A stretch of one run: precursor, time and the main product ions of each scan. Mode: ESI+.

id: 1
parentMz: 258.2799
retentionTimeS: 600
ions:
  145.1251: 75
  152.8936: 60
  200.8791: 65
  200.9411: 53
  214.9149: 65
  219.0719: 53
  219.1691: 41
  224.0813: 76
  256.2915: 75
  258.2786: 1000

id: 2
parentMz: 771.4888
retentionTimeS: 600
ions:
  132.9877: 51
  135.0058: 55
  262.9195: 50
  317.8488: 59
  328.2361: 51
  334.9404: 75
  360.6985: 55
  388.8299: 75
  464.4419: 49
  484.6742: 63
  497.8587: 46
  498.9962: 63
  515.6666: 56
  530.9312: 72
  617.8492: 54
  646.8083: 50
  660.6027: 54
  692.1370: 53
  708.0395: 46
  709.7669: 55
  723.1536: 54
  771.4848: 1000

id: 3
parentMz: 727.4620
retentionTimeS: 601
ions:
  141.1583: 32
  161.1172: 33
  184.0764: 32
  292.2268: 30
  310.0383: 35
  310.9957: 28
  311.9405: 28
  327.2309: 26
  388.2752: 33
  397.9242: 34
  419.1750: 25
  420.1860: 34
  421.1933: 27
  498.8894: 35
  559.7997: 29
  576.0194: 27
  585.9733: 28
  589.5564: 82
  590.5668: 40
  622.0165: 30
  704.2951: 29
  727.4594: 1000

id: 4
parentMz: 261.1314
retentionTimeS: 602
ions:
  98.0590: 54
  134.0708: 68
  136.1180: 86
  137.1346: 55
  173.1407: 57
  187.2191: 39
  197.0137: 53
  201.9721: 74
  203.1377: 74
  207.0322: 62
  217.1848: 40
  221.8821: 53
  229.1232: 93
  238.8707: 71
  240.1334: 64
  248.0087: 45
  259.2801: 76
  261.1322: 1000

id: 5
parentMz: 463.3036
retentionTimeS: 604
ions:
  127.0358: 114
  161.1020: 101
  172.1052: 106
  186.0880: 103
  199.0955: 106
  201.0680: 104
  215.0870: 85
  217.9304: 101
  237.9641: 86
  243.1342: 85
  264.8688: 122
  264.9271: 81
  274.1704: 79
  278.2187: 94
  316.8702: 104
  329.2355: 81
  358.8675: 83
  360.9138: 79
  395.1934: 88
  417.2162: 92
  461.6965: 130
  463.3019: 1000

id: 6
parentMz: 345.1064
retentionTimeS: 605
ions:
  135.0012: 109
  147.1170: 97
  156.1380: 294
  183.0437: 100
  191.0179: 83
  204.8987: 57
  221.0766: 98
  242.2012: 74
  287.2437: 85
  304.2416: 66
  314.8189: 71
  320.0525: 135
  322.1673: 79
  325.3651: 100
  342.3711: 66
  343.1642: 98
  343.2216: 363
  343.3715: 135
  343.3839: 54
  343.3942: 123
  345.1054: 1000

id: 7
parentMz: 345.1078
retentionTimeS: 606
ions:
  132.0896: 23
  156.1386: 104
  157.1381: 29
  163.0733: 29
  173.1277: 27
  191.9736: 28
  192.9344: 26
  220.9317: 22
  233.9382: 28
  264.2701: 32
  267.0598: 24
  273.1368: 29
  274.0519: 38
  280.9943: 28
  283.8974: 35
  300.9839: 23
  302.1244: 31
  302.2143: 31
  327.2597: 35
  342.3696: 53
  343.2205: 70
  345.1057: 1000

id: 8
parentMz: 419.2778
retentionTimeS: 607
ions:
  125.9637: 86
  149.0229: 166
  152.8838: 63
  166.9875: 84
  196.9719: 82
  197.1647: 90
  240.0010: 76
  250.9070: 76
  265.0083: 87
  293.1298: 138
  302.8789: 95
  306.8647: 74
  314.0426: 59
  354.0095: 59
  359.2600: 90
  368.0799: 67
  375.8562: 73
  403.1419: 79
  412.8862: 60
  416.0912: 60
  417.7532: 68
  419.2732: 1000

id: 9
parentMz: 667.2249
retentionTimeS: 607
ions:
  156.1366: 136
  158.1376: 58
  258.9268: 48
  262.9227: 47
  300.9321: 49
  317.9199: 51
  343.2188: 107
  345.1052: 1000
  345.2445: 55
  346.1084: 314
  346.2119: 73
  347.1072: 117
  349.1174: 57
  353.2086: 50
  353.6650: 51
  364.2754: 60
  399.0565: 54
  401.8882: 65
  534.0311: 52
  570.8487: 53
  604.9075: 62
  663.8755: 46

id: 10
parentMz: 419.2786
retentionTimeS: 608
ions:
  104.1112: 57
  147.1097: 61
  174.9392: 41
  184.0655: 46
  198.9655: 54
  235.0538: 49
  250.8974: 42
  271.0057: 35
  292.1348: 50
  293.1323: 52
  298.0767: 34
  311.0939: 47
  311.2799: 35
  333.1688: 37
  336.9428: 53
  353.1971: 49
  354.1815: 41
  372.9102: 43
  386.3222: 49
  391.7037: 46
  403.0578: 42
  419.2761: 1000

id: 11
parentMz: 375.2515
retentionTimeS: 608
ions:
  125.0918: 83
  132.9739: 129
  171.9721: 66
  237.9549: 66
  238.9168: 74
  252.8842: 74
  268.9754: 80
  273.9233: 72
  287.8477: 96
  289.1356: 72
  293.9370: 69
  294.9068: 58
  311.1922: 71
  326.3421: 171
  327.6593: 85
  331.9566: 91
  339.8387: 85
  357.2519: 78
  369.1878: 69
  372.7104: 88
  373.2267: 63
  375.2491: 1000

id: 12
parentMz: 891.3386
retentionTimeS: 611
ions:
  226.9654: 40
  270.3129: 267
  271.3178: 62
  279.2322: 50
  298.8951: 31
  324.8914: 31
  352.9542: 38
  486.7401: 33
  491.9261: 33
  539.9988: 34
  558.0118: 31
  570.4540: 31
  617.8690: 29
  622.0274: 1000
  623.0297: 143
  624.0284: 56
  632.0732: 49
  643.8558: 29
  644.0148: 44
  814.2968: 38
  842.7839: 29
  850.9674: 34

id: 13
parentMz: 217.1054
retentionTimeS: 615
ions:
  128.9859: 67
  146.0977: 60
  151.9354: 53
  158.0975: 57
  187.0830: 92
  189.9823: 62
  193.0035: 58
  214.1162: 63
  215.0842: 41
  217.1050: 1000

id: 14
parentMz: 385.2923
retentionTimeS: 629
ions:
  123.1164: 84
  135.0058: 106
  139.1368: 108
  184.0736: 103
  188.1051: 119
  200.9157: 108
  216.1332: 127
  295.1872: 117
  308.8619: 101
  315.2321: 88
  325.2057: 101
  330.0160: 106
  335.1261: 112
  341.8780: 94
  342.2056: 88
  345.2496: 94
  348.2903: 97
  352.3113: 94
  357.2444: 95
  357.9557: 117
  363.7361: 136
  385.2934: 1000

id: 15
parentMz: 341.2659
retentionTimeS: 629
ions:
  107.9701: 122
  131.0805: 48
  133.0083: 122
  133.0657: 92
  135.0775: 137
  229.1046: 145
  236.8266: 103
  243.1343: 116
  256.8940: 76
  264.2700: 84
  279.0027: 67
  295.2009: 76
  296.0769: 143
  301.1391: 78
  301.2566: 71
  305.0613: 67
  314.8965: 71
  317.2033: 82
  320.0097: 90
  339.1823: 88
  341.2637: 1000

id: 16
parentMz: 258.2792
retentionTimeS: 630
ions:
  165.0769: 41
  184.9359: 99
  200.1632: 58
  204.0591: 81
  212.9964: 58
  214.9119: 164
  227.1243: 101
  256.2723: 66
  258.2783: 1000

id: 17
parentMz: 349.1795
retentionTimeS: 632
ions:
  140.0750: 88
  144.0004: 78
  181.0939: 70
  185.0794: 88
  219.0011: 73
  271.9275: 68
  289.1795: 82
  291.9477: 71
  296.9404: 119
  301.1459: 66
  308.9073: 75
  309.1977: 94
  310.2137: 80
  316.3849: 68
  318.1432: 85
  326.6945: 95
  329.8785: 83
  336.2928: 75
  346.9748: 68
  347.1194: 82
  347.2269: 112
  349.1783: 1000

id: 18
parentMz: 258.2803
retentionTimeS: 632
ions:
  97.0623: 110
  120.0857: 82
  142.9800: 86
  145.0986: 140
  146.8563: 54
  157.0981: 110
  161.0969: 67
  169.0019: 140
  173.0909: 158
  175.1524: 134
  193.0144: 108
  219.1219: 80
  219.1690: 127
  230.1123: 95
  256.2617: 127
  258.2798: 1000

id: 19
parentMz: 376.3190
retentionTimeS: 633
ions:
  132.9854: 117
  139.0523: 147
  159.0548: 128
  195.9173: 92
  222.9060: 96
  237.1328: 79
  249.0880: 79
  259.0580: 152
  271.1601: 105
  277.8901: 113
  284.0549: 96
  284.8940: 130
  291.9341: 145
  295.9364: 105
  305.1690: 83
  341.7748: 109
  343.2334: 85
  346.1783: 100
  346.8636: 81
  355.7563: 122
  361.2314: 137
  376.3188: 1000

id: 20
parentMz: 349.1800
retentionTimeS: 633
ions:
  172.9914: 91
  184.0739: 114
  203.1759: 109
  222.9922: 147
  226.1834: 109
  248.2031: 72
  260.7585: 60
  262.2550: 91
  264.2699: 178
  284.9075: 85
  285.0419: 68
  295.1974: 132
  309.1382: 66
  309.1954: 93
  310.1783: 91
  310.2029: 72
  330.2292: 128
  347.0861: 97
  347.2196: 66
  347.2550: 85
  347.3457: 99
  349.1803: 1000

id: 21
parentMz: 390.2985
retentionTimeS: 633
ions:
  104.1091: 68
  137.0576: 73
  152.8861: 71
  156.9884: 57
  163.9486: 68
  239.8621: 65
  247.9398: 60
  248.9153: 70
  250.9037: 55
  252.0841: 54
  322.0064: 58
  327.1403: 58
  328.1746: 95
  328.9213: 74
  370.7726: 102
  371.2621: 241
  372.2484: 78
  372.2822: 85
  372.7718: 58
  380.2712: 59
  388.2216: 58
  390.2975: 1000

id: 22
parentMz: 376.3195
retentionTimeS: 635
ions:
  101.9437: 93
  116.0528: 77
  170.9324: 69
  182.0165: 93
  182.0836: 77
  203.0313: 86
  221.9029: 103
  228.9395: 65
  265.1605: 130
  267.0369: 49
  309.2081: 95
  310.2065: 52
  314.2118: 78
  319.1985: 46
  330.0088: 51
  331.2355: 55
  337.1695: 69
  337.2024: 113
  339.1860: 70
  355.2273: 70
  374.2369: 82
  376.3175: 1000

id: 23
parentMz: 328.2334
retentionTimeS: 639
ions:
  119.0846: 220
  189.0508: 162
  204.0847: 191
  236.1380: 162
  249.2483: 188
  254.1613: 199
  254.9964: 260
  258.1587: 191
  278.0827: 235
  285.2839: 245
  286.2495: 170
  286.3109: 971
  286.8256: 159
  287.3127: 170
  289.1526: 159
  308.2292: 213
  309.2783: 184
  311.2905: 245
  326.2206: 180
  326.3124: 235
  326.3889: 159
  328.2309: 1000

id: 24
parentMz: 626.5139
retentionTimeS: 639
ions:
  217.1115: 21
  269.9392: 28
  310.9430: 19
  322.2718: 174
  323.2717: 212
  324.2756: 171
  325.2111: 81
  327.2276: 1000
  328.2347: 221
  329.2433: 25
  331.9577: 24
  333.1834: 21
  362.2687: 19
  393.9626: 28
  415.9581: 33
  477.9850: 22
  478.9818: 22
  534.1965: 20
  559.0289: 22
  560.0095: 22
  623.0298: 127
  624.0311: 49

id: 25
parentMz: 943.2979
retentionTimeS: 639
ions:
  283.2773: 100
  294.9616: 79
  322.2705: 1000
  323.2723: 133
  327.2380: 179
  362.9395: 85
  408.2245: 76
  423.8527: 80
  428.7750: 82
  478.0982: 100
  482.1494: 83
  500.7625: 76
  506.7346: 88
  528.1969: 79
  584.1920: 68
  586.8117: 88
  603.2198: 74
  643.1943: 68
  644.0167: 153
  644.9934: 67
  713.4246: 67
  743.8288: 67

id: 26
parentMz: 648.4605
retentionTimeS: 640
ions:
  144.9765: 109
  184.0682: 81
  200.1463: 77
  257.2035: 80
  301.2842: 77
  322.2722: 186
  323.2712: 80
  326.2343: 106
  345.2385: 81
  346.2369: 101
  348.2845: 329
  349.1764: 1000
  350.1809: 234
  354.2076: 78
  364.2563: 86
  365.1380: 77
  397.8209: 87
  469.9134: 78
  551.1177: 74
  603.8114: 87
  614.3418: 80
  640.3760: 87

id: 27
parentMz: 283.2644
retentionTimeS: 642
ions:
  95.0843: 153
  156.0944: 180
  157.1255: 122
  159.1200: 157
  161.1271: 126
  169.9164: 208
  199.1086: 174
  247.7548: 82
  261.1369: 191
  262.9386: 150
  268.2968: 126
  280.9940: 112
  281.0306: 160
  283.2653: 1000

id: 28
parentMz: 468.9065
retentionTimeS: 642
ions:
  282.2811: 126
  283.2828: 51
  284.2661: 44
  300.2859: 105
  308.2253: 121
  309.2271: 79
  319.2612: 194
  319.7646: 242
  322.2690: 57
  326.2359: 148
  327.2392: 45
  328.2638: 63
  328.7719: 87
  337.2752: 44
  338.2379: 430
  339.2434: 92
  344.2436: 62
  356.2504: 127
  357.2519: 46
  363.1781: 44
  384.2371: 67
  468.9025: 1000

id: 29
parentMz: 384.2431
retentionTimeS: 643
ions:
  181.0698: 144
  187.0474: 129
  218.1242: 168
  263.1806: 127
  305.2140: 129
  308.1800: 140
  308.2253: 247
  312.2346: 160
  322.2686: 186
  323.2762: 203
  323.3862: 166
  326.2321: 271
  327.2235: 212
  330.2291: 142
  331.0071: 164
  344.2497: 284
  346.2537: 197
  362.2664: 214
  364.2550: 263
  368.2246: 129
  381.2186: 133
  384.2421: 1000

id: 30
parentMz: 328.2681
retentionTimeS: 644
ions:
  156.9559: 324
  177.0883: 376
  178.9071: 344
  212.0099: 299
  228.1931: 266
  229.0809: 305
  255.2060: 383
  256.8651: 273
  263.8591: 227
  283.1230: 396
  285.1526: 221
  285.2736: 331
  286.3099: 1000
  287.3213: 260
  288.3305: 441
  303.8734: 227
  305.9237: 240
  309.2129: 350
  309.6737: 415
  311.3184: 364
  324.2815: 532
  326.1909: 292

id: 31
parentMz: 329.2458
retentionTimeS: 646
ions:
  149.1298: 92
  165.9808: 82
  202.9265: 127
  219.1750: 108
  228.9095: 67
  244.9157: 75
  268.3003: 129
  270.9932: 53
  275.0873: 145
  282.2767: 86
  285.3008: 75
  286.3096: 365
  287.3170: 302
  289.1458: 86
  307.2168: 75
  310.3257: 110
  311.2906: 88
  321.1286: 122
  327.1553: 80
  327.2299: 404
  327.3425: 65
  329.2433: 1000

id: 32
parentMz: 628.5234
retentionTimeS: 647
ions:
  135.0775: 116
  173.0779: 110
  322.2721: 339
  323.2761: 159
  324.7982: 91
  327.2294: 435
  327.8576: 130
  328.2283: 374
  329.2452: 1000
  330.2497: 173
  332.3993: 94
  379.1352: 108
  399.8838: 128
  405.2264: 120
  408.7918: 91
  496.2082: 102
  540.7761: 110
  554.1414: 120
  583.7737: 112
  622.0265: 118
  625.1793: 100
  626.4519: 108

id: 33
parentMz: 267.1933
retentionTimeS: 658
ions:
  103.0520: 252
  125.1365: 272
  131.1581: 252
  141.0686: 260
  145.0992: 459
  152.1245: 313
  185.1337: 471
  213.0401: 553
  214.0349: 244
  223.0579: 378
  224.1471: 264
  224.9344: 236
  225.0360: 232
  226.0392: 492
  229.2169: 240
  237.1669: 248
  237.9092: 276
  238.0504: 276
  240.0629: 382
  241.0658: 1000
  242.0682: 248
  254.0728: 516

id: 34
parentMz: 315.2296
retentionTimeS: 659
ions:
  111.1133: 122
  186.9362: 120
  268.3005: 109
  272.2660: 69
  272.2989: 129
  299.9886: 69
  309.1456: 125
  313.2107: 120
  313.3202: 132
  315.2290: 1000

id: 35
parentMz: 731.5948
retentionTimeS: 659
ions:
  95.0845: 81
  97.0998: 67
  149.1324: 70
  175.0289: 69
  184.0730: 1000
  185.0784: 95
  270.9770: 78
  289.2815: 73
  309.2961: 81
  368.9321: 78
  419.8143: 73
  528.9982: 85
  540.0038: 85
  567.2647: 98
  582.0204: 69
  589.5593: 400
  590.5532: 378
  591.5665: 176
  592.5767: 73
  661.9083: 72
  727.5815: 69
  731.5994: 322

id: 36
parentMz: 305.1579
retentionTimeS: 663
ions:
  134.1078: 145
  137.0950: 100
  167.1366: 85
  167.9507: 140
  172.8607: 94
  177.1282: 87
  200.1576: 125
  202.9605: 114
  216.8741: 100
  217.1878: 107
  221.0736: 91
  223.8788: 138
  227.1844: 96
  247.1696: 94
  259.2399: 122
  263.9725: 129
  265.1573: 105
  285.0320: 89
  285.2269: 107
  287.2370: 200
  303.2250: 100
  305.1545: 1000

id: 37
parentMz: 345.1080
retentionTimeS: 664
ions:
  151.1147: 49
  156.1384: 361
  157.1419: 43
  158.0350: 31
  173.9037: 68
  204.8361: 33
  208.8575: 68
  247.0413: 34
  250.2643: 71
  264.2661: 60
  286.3169: 65
  299.1016: 58
  301.2912: 35
  307.2098: 45
  310.9501: 45
  318.1221: 77
  331.1994: 45
  333.9504: 67
  343.2185: 113
  343.2594: 74
  345.1057: 1000

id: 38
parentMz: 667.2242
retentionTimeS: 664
ions:
  135.0104: 36
  156.1383: 109
  157.1373: 32
  226.9564: 22
  270.2990: 22
  298.1558: 27
  345.1066: 1000
  345.8675: 26
  346.1076: 302
  347.1028: 158
  349.1806: 21
  363.1116: 37
  371.9041: 21
  386.1346: 24
  421.8593: 20
  484.1136: 26
  548.2062: 21
  565.7011: 27
  615.1068: 29
  619.3837: 22
  630.9479: 22
  638.2073: 26

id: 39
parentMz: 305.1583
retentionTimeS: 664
ions:
  105.0719: 96
  118.0704: 119
  121.1020: 111
  131.0805: 129
  133.1002: 127
  147.1170: 115
  173.1329: 98
  189.1597: 117
  199.1144: 79
  222.1847: 69
  245.2023: 119
  246.0882: 104
  257.0280: 109
  269.2302: 88
  271.2389: 142
  283.1300: 111
  284.9412: 71
  285.9601: 94
  289.2463: 96
  292.1894: 92
  303.1422: 100
  305.1543: 1000

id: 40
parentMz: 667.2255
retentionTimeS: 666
ions:
  135.0035: 120
  156.1372: 493
  157.1406: 144
  186.9361: 102
  327.0078: 113
  344.3333: 118
  345.1056: 1000
  346.1148: 316
  347.0987: 251
  348.1030: 140
  348.1290: 147
  354.8375: 102
  365.1382: 104
  445.0775: 107
  461.2607: 111
  602.9708: 93
  607.0632: 89
  613.1440: 124
  616.1685: 104
  622.0911: 144
  625.4014: 91
  663.4705: 89

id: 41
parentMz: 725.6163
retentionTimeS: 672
ions:
  127.1548: 94
  146.9832: 102
  169.1030: 112
  342.7471: 126
  374.3005: 1000
  375.3025: 430
  376.3058: 140
  377.3161: 98
  408.8160: 124
  420.9116: 96
  444.8466: 112
  476.0162: 98
  564.5327: 104
  583.8652: 106
  589.5488: 116
  589.5912: 100
  608.3731: 104
  637.4233: 106
  663.7575: 122
  671.1305: 102
  708.2991: 110
  722.5865: 102

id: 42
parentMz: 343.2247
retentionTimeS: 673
ions:
  107.9639: 142
  155.1264: 119
  166.0142: 103
  176.1443: 78
  184.0757: 126
  185.8900: 99
  214.9967: 78
  250.2455: 96
  259.2472: 99
  264.2669: 124
  273.1779: 96
  284.2094: 145
  286.1655: 131
  301.1497: 73
  301.2084: 135
  304.2556: 101
  320.0633: 126
  320.8934: 87
  325.2144: 140
  332.1817: 119
  341.2639: 106
  343.2242: 1000

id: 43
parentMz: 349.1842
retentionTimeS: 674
ions:
  114.9748: 125
  146.9433: 127
  184.0684: 125
  188.9168: 98
  194.9414: 120
  241.1648: 98
  246.8976: 137
  261.2184: 133
  264.2734: 98
  285.1678: 224
  306.9379: 89
  307.2518: 89
  307.3076: 91
  309.2159: 193
  310.2312: 139
  313.3059: 95
  317.9873: 112
  319.9885: 143
  327.2238: 100
  329.9692: 112
  347.2477: 133
  349.1799: 1000

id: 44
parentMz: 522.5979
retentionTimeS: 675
ions:
  162.9514: 66
  194.9354: 89
  243.2306: 66
  271.2095: 95
  290.9219: 72
  303.1734: 69
  313.8945: 65
  323.1576: 72
  328.9216: 75
  331.1415: 72
  343.2263: 74
  371.7622: 105
  376.9026: 83
  380.1667: 68
  385.2827: 90
  385.7829: 114
  458.3120: 72
  461.9877: 84
  479.2131: 65
  519.3520: 71
  520.5790: 65
  522.5945: 1000

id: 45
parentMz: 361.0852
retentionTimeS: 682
ions:
  96.0768: 38
  116.0528: 201
  132.9924: 47
  172.1151: 1000
  173.1200: 118
  173.8932: 33
  174.1112: 66
  175.1052: 33
  182.0166: 23
  184.0771: 33
  201.8874: 22
  250.2487: 28
  298.8781: 31
  300.9943: 30
  302.1556: 22
  302.2213: 29
  313.2109: 33
  318.8788: 23
  319.2320: 25
  322.2746: 29
  353.9534: 35
  361.0816: 144

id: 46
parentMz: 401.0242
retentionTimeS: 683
ions:
  116.0524: 195
  172.1165: 1000
  174.9762: 95
  184.0737: 115
  197.0865: 111
  225.1552: 130
  266.9883: 121
  276.2142: 121
  292.9963: 100
  303.1873: 117
  309.2085: 141
  321.2159: 104
  340.9773: 132
  343.2245: 128
  361.0828: 275
  362.0807: 278
  367.9884: 121
  370.0107: 135
  378.0046: 132
  382.7516: 169
  398.3612: 104
  399.1958: 113

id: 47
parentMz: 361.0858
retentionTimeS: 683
ions:
  105.0719: 19
  116.0522: 169
  117.0495: 19
  118.0480: 43
  130.0754: 22
  158.9621: 27
  172.1152: 1000
  173.1198: 99
  174.1097: 43
  183.8335: 19
  184.0710: 19
  185.0795: 19
  212.0160: 20
  223.9563: 19
  253.0014: 20
  254.2439: 21
  281.8690: 28
  302.0587: 22
  322.2745: 23
  343.2890: 23
  349.9993: 25
  361.0840: 111

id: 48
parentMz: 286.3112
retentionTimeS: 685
ions:
  105.0678: 30
  106.0698: 48
  107.0868: 28
  129.0627: 34
  147.1165: 34
  159.1227: 37
  161.1298: 45
  163.1521: 33
  168.0770: 30
  171.1129: 42
  173.1276: 29
  185.1320: 38
  198.1467: 37
  200.1520: 45
  203.1760: 34
  220.1691: 43
  230.1003: 34
  247.8897: 45
  268.3264: 36
  269.2279: 41
  269.3143: 36
  286.3094: 1000

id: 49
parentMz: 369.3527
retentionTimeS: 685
ions:
  105.0687: 192
  109.1007: 94
  119.0843: 127
  133.1007: 167
  135.1162: 218
  145.1011: 132
  147.1158: 216
  148.1229: 99
  151.1457: 88
  159.1114: 135
  161.1303: 152
  173.1329: 94
  175.1499: 136
  176.1589: 105
  178.1760: 98
  189.1627: 146
  215.1795: 121
  247.2415: 117
  259.2391: 122
  309.2249: 103
  367.2384: 155
  369.3504: 1000

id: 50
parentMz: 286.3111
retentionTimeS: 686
ions:
  109.0668: 29
  121.0987: 30
  133.0842: 35
  135.1131: 56
  137.0927: 30
  150.1304: 33
  155.1784: 33
  159.1127: 33
  163.1497: 31
  179.0405: 41
  189.1603: 29
  199.1566: 33
  213.1651: 28
  227.1724: 35
  229.2077: 34
  245.0404: 36
  263.2520: 33
  267.2029: 53
  268.2950: 58
  271.1964: 33
  284.2195: 29
  286.3095: 1000

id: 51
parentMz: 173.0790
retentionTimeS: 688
ions:
  112.9544: 53
  125.9839: 104
  130.9576: 124
  132.0020: 139
  132.9603: 91
  134.9527: 174
  150.0086: 71
  155.9753: 64
  173.0793: 1000

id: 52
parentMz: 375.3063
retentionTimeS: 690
ions:
  111.1175: 495
  142.9112: 385
  171.0445: 376
  172.1107: 394
  188.9197: 376
  274.0983: 449
  274.8104: 229
  278.2921: 477
  285.1397: 422
  305.9104: 321
  307.8453: 413
  327.8904: 495
  360.1472: 459
  365.7776: 459
  371.1373: 211
  371.3060: 275
  373.2620: 449
  375.3043: 1000

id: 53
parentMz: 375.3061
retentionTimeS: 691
ions:
  152.9480: 289
  174.1349: 337
  204.0879: 175
  221.9180: 343
  288.9330: 235
  289.9386: 247
  306.9521: 229
  313.1971: 253
  313.9265: 235
  329.0013: 355
  337.2065: 265
  370.6774: 205
  372.1541: 271
  373.2534: 223
  375.3036: 1000

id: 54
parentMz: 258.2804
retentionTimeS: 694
ions:
  115.0132: 89
  119.0933: 286
  134.0940: 323
  148.0842: 178
  162.1065: 152
  167.0415: 152
  176.1469: 216
  185.1201: 208
  216.9474: 134
  225.1014: 152
  230.2544: 253
  241.0473: 190
  243.1220: 164
  256.2606: 149
  258.2776: 1000

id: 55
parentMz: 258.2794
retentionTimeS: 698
ions:
  104.0300: 294
  121.0998: 189
  132.0004: 193
  132.0919: 246
  135.0775: 197
  173.0125: 118
  214.9820: 180
  219.8798: 175
  235.8720: 228
  241.2729: 193
  256.2724: 145
  258.2774: 1000

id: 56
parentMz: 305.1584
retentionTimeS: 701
ions:
  105.0679: 111
  122.0104: 101
  139.0524: 95
  147.1243: 73
  159.1227: 56
  163.1191: 88
  165.0745: 94
  173.0989: 42
  177.1309: 76
  195.9955: 100
  204.8931: 52
  228.1844: 63
  259.1287: 94
  283.8807: 65
  287.2303: 112
  303.1284: 70
  303.1527: 60
  303.2266: 79
  305.1579: 1000

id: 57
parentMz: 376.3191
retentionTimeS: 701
ions:
  152.0189: 55
  165.9117: 67
  172.1158: 68
  207.0095: 72
  213.0837: 80
  239.8839: 42
  258.2228: 74
  267.9941: 45
  269.1062: 61
  294.9549: 62
  295.1942: 44
  298.2247: 52
  300.9287: 61
  309.1035: 58
  313.1228: 36
  320.2805: 73
  329.7957: 78
  338.2193: 46
  358.3100: 36
  360.1659: 55
  374.3096: 59
  376.3162: 1000

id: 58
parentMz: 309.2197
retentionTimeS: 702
ions:
  146.9988: 91
  152.1121: 57
  204.0877: 54
  205.0869: 91
  215.1864: 100
  220.0776: 78
  243.1748: 40
  268.2939: 81
  279.1325: 76
  285.0220: 94
  291.2543: 58
  309.2171: 1000

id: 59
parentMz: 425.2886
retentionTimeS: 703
ions:
  95.0864: 88
  107.9681: 90
  147.1171: 94
  149.0084: 88
  149.1324: 102
  163.0124: 120
  202.9493: 92
  214.0145: 92
  220.9318: 102
  226.1777: 102
  232.2095: 90
  237.1699: 106
  240.9300: 90
  252.2013: 92
  288.9270: 124
  310.8275: 104
  313.2145: 110
  315.2430: 86
  334.3036: 96
  347.1792: 88
  423.3550: 131
  425.2862: 1000

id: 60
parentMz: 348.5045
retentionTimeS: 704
ions:
  122.8782: 104
  172.0689: 133
  187.1104: 115
  235.2033: 78
  259.9271: 94
  263.1746: 80
  263.9307: 94
  272.2890: 86
  273.2257: 121
  280.8843: 67
  303.1597: 102
  304.1828: 98
  305.1033: 90
  307.2101: 76
  308.2120: 74
  309.2176: 1000
  310.2217: 239
  317.1469: 72
  324.2140: 84
  327.2247: 104
  338.9994: 102
  347.0013: 139

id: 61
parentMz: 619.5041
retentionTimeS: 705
ions:
  208.9635: 223
  247.9901: 149
  266.1710: 332
  289.9376: 312
  329.9590: 198
  331.9535: 360
  332.9384: 186
  349.9634: 178
  354.9379: 187
  391.9732: 155
  393.9720: 335
  413.9761: 393
  415.9692: 336
  455.9859: 464
  457.9869: 227
  475.9952: 416
  477.9874: 554
  540.0070: 827
  558.0157: 276
  559.0092: 145
  617.5023: 176
  619.5007: 1000

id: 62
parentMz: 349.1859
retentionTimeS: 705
ions:
  127.8875: 129
  128.0654: 88
  156.8935: 108
  184.9415: 124
  246.8538: 106
  265.1055: 131
  265.8968: 79
  273.0908: 83
  288.2363: 93
  295.7073: 135
  302.1486: 129
  304.8564: 83
  309.2193: 1000
  309.2820: 54
  310.2195: 393
  312.3485: 59
  327.2307: 203
  339.2632: 86
  347.1012: 113
  347.1679: 83
  347.2162: 106
  349.1839: 917

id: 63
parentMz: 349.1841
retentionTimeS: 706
ions:
  121.0998: 126
  123.1164: 131
  139.1345: 124
  169.0201: 114
  173.1146: 114
  184.0710: 129
  220.9434: 114
  230.0430: 129
  236.9277: 88
  248.8746: 109
  283.1233: 79
  283.9108: 129
  285.1697: 102
  302.8927: 114
  306.1886: 93
  309.2198: 764
  310.2222: 319
  319.0990: 100
  327.2165: 79
  334.3069: 117
  347.2605: 93
  349.1819: 1000

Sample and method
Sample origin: Actinomyces sp. XH001
MS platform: maXis
Material: biofilm extract
Project: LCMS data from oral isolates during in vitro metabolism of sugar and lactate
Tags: oral bacteria
MassIVE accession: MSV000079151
